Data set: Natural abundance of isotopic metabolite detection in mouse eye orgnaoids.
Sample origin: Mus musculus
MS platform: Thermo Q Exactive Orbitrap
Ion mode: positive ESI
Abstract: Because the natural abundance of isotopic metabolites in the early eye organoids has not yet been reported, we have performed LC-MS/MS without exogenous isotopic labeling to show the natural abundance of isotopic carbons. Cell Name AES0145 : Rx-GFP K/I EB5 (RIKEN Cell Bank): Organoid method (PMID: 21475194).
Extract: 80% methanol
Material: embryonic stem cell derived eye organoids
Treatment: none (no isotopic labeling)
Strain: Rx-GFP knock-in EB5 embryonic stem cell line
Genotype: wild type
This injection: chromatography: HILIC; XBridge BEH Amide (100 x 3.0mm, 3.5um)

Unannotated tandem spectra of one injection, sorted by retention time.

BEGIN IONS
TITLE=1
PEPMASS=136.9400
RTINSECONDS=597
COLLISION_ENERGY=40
68.5980 69
73.3627 76
122.5126 100
END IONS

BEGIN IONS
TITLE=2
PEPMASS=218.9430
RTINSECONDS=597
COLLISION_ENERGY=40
136.9400 100
159.1348 14
201.1697 41
END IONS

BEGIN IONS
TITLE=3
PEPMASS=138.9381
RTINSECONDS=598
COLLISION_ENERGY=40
81.0449 58
92.8813 30
122.0709 100
END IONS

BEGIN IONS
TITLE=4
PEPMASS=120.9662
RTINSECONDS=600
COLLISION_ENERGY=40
57.0530 45
74.0603 34
75.0633 100
82.9552 22
118.0615 24
END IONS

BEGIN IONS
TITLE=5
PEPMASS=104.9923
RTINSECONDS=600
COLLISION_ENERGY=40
64.0160 100
END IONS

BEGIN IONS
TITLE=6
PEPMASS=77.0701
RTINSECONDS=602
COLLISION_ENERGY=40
59.0598 100
60.0438 62
63.2426 2
77.0700 77
END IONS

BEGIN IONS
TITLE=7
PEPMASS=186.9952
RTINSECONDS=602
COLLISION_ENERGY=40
72.0988 3
73.9402 3
104.9922 100
111.1102 4
132.0472 3
END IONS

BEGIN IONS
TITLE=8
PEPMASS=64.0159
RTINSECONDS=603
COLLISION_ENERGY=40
63.3714 100
END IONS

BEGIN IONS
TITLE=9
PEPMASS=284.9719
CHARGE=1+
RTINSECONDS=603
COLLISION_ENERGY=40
57.0094 13
61.9548 13
70.0163 12
70.9234 14
104.9922 49
120.9660 100
END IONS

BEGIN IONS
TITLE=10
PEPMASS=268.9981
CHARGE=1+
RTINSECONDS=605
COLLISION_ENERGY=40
104.9922 100
END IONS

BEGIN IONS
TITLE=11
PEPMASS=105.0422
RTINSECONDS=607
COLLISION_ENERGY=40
63.5577 88
71.3215 80
98.1459 100
END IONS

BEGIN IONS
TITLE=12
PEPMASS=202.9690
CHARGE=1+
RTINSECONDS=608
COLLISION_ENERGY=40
112.1119 100
137.9330 37
162.0499 72
END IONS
